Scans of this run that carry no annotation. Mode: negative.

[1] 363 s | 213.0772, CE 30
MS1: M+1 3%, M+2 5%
m/z 63.9608 | 20; 64.9687 | 101; 147.0996 | 23; 149.1147 | 86; 177.9009 | 17; 197.9897 | 20; 213.0768 | 999

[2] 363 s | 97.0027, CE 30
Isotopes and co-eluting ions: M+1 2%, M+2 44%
m/z 57.0282 | 187; 97.0027 | 999

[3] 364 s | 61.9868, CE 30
m/z 61.9868 | 999

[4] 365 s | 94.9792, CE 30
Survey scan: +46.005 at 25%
m/z 69.1426 | 13; 76.9683 | 49; 79.9558 | 559; 94.9792 | 999

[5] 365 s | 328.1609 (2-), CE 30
m/z 75.0072 | 308; 85.0279 | 137; 96.9585 | 382; 113.0229 | 29; 141.8933 | 113; 239.9043 | 83; 284.9278 | 29; 328.1606 | 999; 481.2976 | 188; 581.3125 | 44

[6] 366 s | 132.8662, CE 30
m/z 56.9847 | 8; 72.9915 | 10; 107.8834 | 10; 132.8662 | 999

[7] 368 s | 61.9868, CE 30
m/z 61.9868 | 999

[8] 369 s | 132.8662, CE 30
m/z 52.9161 | 9; 72.9914 | 24; 75.0068 | 19; 132.8661 | 999

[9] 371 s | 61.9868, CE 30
m/z 61.9868 | 999

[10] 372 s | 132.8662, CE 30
m/z 72.9915 | 16; 75.0068 | 15; 129.1375 | 12; 132.8662 | 999

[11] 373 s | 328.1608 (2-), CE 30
m/z 71.0122 | 35; 75.0072 | 320; 85.0279 | 217; 113.0231 | 41; 141.8935 | 32; 328.1610 | 999; 463.2852 | 212; 481.2946 | 315; 482.3000 | 36; 581.3107 | 49

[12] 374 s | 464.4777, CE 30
m/z 74.0231 | 999; 116.0716 | 20; 116.0820 | 10; 400.2838 | 27; 402.2998 | 106; 420.3083 | 12

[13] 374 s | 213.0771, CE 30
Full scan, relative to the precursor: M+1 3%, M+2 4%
m/z 63.9607 | 52; 64.0071 | 10; 64.9687 | 139; 92.0490 | 14; 93.0522 | 14; 118.9286 | 12; 147.0994 | 54; 149.1151 | 105; 213.0768 | 999

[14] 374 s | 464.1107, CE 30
m/z 74.0231 | 999; 116.0717 | 38; 400.2833 | 19; 402.3000 | 91

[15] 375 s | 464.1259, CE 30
m/z 74.0231 | 999; 116.0716 | 30; 116.0821 | 18; 400.2842 | 23; 402.2997 | 91

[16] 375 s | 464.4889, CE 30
m/z 74.0231 | 999; 116.0717 | 36; 116.0823 | 17; 400.2855 | 22; 402.3003 | 93

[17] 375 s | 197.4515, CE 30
m/z 55.0528 | 783; 56.5290 | 888; 58.2568 | 815; 84.4753 | 819; 102.3147 | 999; 130.3841 | 822; 169.5924 | 827

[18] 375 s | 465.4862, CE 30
m/z 74.0231 | 999; 75.0265 | 88; 401.2885 | 23; 403.3034 | 97

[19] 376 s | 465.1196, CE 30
m/z 74.0231 | 999; 75.0265 | 78; 401.2865 | 23; 403.3032 | 103

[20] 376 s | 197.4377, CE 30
m/z 54.0232 | 872; 78.6971 | 830; 86.9336 | 817; 116.7090 | 944; 138.2599 | 999

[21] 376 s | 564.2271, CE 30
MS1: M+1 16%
m/z 100.9028 | 97; 116.9267 | 88; 155.1313 | 71; 156.9225 | 70; 215.9149 | 63; 491.8081 | 63; 528.2058 | 114; 546.2145 | 98; 557.7415 | 73; 564.2238 | 999

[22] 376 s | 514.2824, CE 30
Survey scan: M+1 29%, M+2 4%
m/z 514.1021 | 7; 514.2820 | 999; 514.4255 | 6; 514.4658 | 7; 514.5115 | 5

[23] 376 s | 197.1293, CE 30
m/z 50.7309 | 999; 52.4098 | 971; 68.3689 | 974

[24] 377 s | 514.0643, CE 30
m/z 514.1389 | 5; 514.2821 | 999; 514.4266 | 6; 514.4659 | 10

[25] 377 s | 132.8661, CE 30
m/z 66.1621 | 21; 86.5656 | 22; 89.1024 | 24; 99.5276 | 24; 132.8663 | 999

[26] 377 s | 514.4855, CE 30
m/z 514.1401 | 5; 514.2822 | 999; 514.4261 | 6; 514.4661 | 9

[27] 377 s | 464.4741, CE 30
m/z 74.0231 | 999; 116.0714 | 40; 116.0818 | 22; 197.1298 | 32; 400.2832 | 25; 402.3007 | 94

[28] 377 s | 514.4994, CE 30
m/z 514.1041 | 5; 514.2822 | 999; 514.4263 | 5; 514.4666 | 9

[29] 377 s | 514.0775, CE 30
m/z 57.1417 | 999; 57.1453 | 362

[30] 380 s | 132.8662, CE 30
m/z 50.9931 | 9; 72.9915 | 10; 76.9785 | 10; 90.9000 | 9; 132.8662 | 999

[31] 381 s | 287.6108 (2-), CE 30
m/z 96.9584 | 245; 154.7717 | 24; 197.1423 | 121; 221.6229 | 24; 287.6106 | 999; 302.4910 | 27; 304.2232 | 29; 390.1711 | 23; 469.3584 | 24; 478.2625 | 179

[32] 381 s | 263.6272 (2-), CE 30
m/z 62.9333 | 13; 74.0231 | 654; 89.2819 | 14; 96.9585 | 181; 200.0071 | 26; 241.6332 | 16; 263.6271 | 999; 270.1934 | 14; 453.2302 | 362; 454.2343 | 45

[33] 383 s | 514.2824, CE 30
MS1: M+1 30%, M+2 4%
m/z 514.1024 | 8; 514.2823 | 999; 514.4661 | 6; 514.5125 | 7

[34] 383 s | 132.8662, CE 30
m/z 54.8414 | 11; 55.0396 | 10; 132.8662 | 999

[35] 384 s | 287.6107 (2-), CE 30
m/z 71.9010 | 8; 81.0369 | 7; 96.9585 | 424; 120.2635 | 7; 200.9098 | 13; 287.6107 | 999; 391.9437 | 8; 440.0351 | 9; 478.2622 | 201; 479.2650 | 10

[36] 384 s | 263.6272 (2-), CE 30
m/z 74.0231 | 814; 96.9587 | 274; 199.9937 | 83; 220.1726 | 60; 236.3884 | 60; 263.6267 | 999; 304.2037 | 65; 367.8525 | 66; 439.7074 | 71; 453.2293 | 321

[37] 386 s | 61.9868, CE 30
m/z 61.9868 | 999

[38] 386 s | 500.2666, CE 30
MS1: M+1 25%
m/z 97.9474 | 9; 124.0094 | 10; 125.0632 | 8; 242.1441 | 11; 287.2893 | 11; 464.2998 | 41; 500.2672 | 999

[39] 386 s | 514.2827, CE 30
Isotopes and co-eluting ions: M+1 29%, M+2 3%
m/z 200.0768 | 12; 436.0147 | 7; 464.7109 | 7; 514.2823 | 999

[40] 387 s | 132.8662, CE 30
m/z 72.9916 | 9; 75.0071 | 9; 132.8662 | 999

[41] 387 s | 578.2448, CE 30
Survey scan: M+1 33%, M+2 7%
m/z 55.3646 | 38; 498.2239 | 10; 498.2878 | 999

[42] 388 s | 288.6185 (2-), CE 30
m/z 72.1526 | 13; 72.1576 | 8; 96.9585 | 119; 288.6183 | 999; 480.2766 | 59; 481.2761 | 7

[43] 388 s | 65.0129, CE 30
m/z 57.3713 | 14; 65.0129 | 999

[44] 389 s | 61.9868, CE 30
m/z 61.9868 | 999

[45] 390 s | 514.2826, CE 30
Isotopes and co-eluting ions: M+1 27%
m/z 74.0236 | 9; 88.0034 | 9; 147.8190 | 9; 173.0445 | 15; 370.8094 | 9; 514.2823 | 999

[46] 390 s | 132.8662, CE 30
m/z 72.9915 | 8; 75.0070 | 13; 132.8662 | 999

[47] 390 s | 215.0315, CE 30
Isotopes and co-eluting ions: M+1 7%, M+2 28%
m/z 59.0123 | 999; 87.0071 | 586; 89.0226 | 656; 100.0680 | 516; 115.0018 | 579; 167.0812 | 972; 175.0903 | 627; 178.9017 | 597

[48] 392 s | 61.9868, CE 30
m/z 61.9868 | 999

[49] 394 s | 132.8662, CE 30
m/z 75.0068 | 16; 132.8663 | 999

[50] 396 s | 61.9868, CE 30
m/z 61.9868 | 999

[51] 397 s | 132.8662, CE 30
m/z 75.0072 | 10; 81.0514 | 9; 110.0724 | 9; 132.8662 | 999

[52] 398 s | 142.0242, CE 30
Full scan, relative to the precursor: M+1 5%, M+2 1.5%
m/z 56.5562 | 996; 59.3775 | 999

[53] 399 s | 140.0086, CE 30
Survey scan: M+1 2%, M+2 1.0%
m/z 50.9777 | 71; 83.9785 | 89; 95.0564 | 92; 97.0029 | 999; 116.9135 | 101

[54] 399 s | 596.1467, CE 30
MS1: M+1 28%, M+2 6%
m/z 97.0027 | 347; 99.0180 | 90; 114.0292 | 122; 140.0084 | 452; 142.0241 | 999; 173.0444 | 170; 185.0300 | 836; 191.0545 | 56; 193.0489 | 102; 228.0361 | 502

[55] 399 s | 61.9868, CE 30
m/z 61.9868 | 999

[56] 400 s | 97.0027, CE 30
m/z 52.6235 | 178; 54.4986 | 211; 55.3762 | 203; 88.2158 | 194; 90.6925 | 196; 92.0563 | 177; 97.0028 | 999

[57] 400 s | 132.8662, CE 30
m/z 132.8662 | 999

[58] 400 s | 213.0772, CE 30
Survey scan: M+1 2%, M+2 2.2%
m/z 63.9608 | 42; 64.9686 | 94; 65.9682 | 13; 102.0333 | 12; 142.0034 | 12; 147.0992 | 27; 149.1147 | 73; 177.9014 | 60; 197.9907 | 18; 213.0769 | 999

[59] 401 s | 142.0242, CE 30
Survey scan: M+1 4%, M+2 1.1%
m/z 59.1454 | 620; 71.0234 | 999; 97.0022 | 793

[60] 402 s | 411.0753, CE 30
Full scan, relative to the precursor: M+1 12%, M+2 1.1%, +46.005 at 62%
m/z 97.0025 | 191; 139.0244 | 810; 140.0090 | 542; 142.0245 | 999; 182.0304 | 625; 183.1492 | 387; 185.0303 | 670; 185.0922 | 321; 227.1393 | 938; 228.0361 | 610

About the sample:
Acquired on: Thermo Q Exactive Plus Orbitrap
Run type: pooled QC
Method: HILIC, negative mode
Sample: material: Jejunum
Data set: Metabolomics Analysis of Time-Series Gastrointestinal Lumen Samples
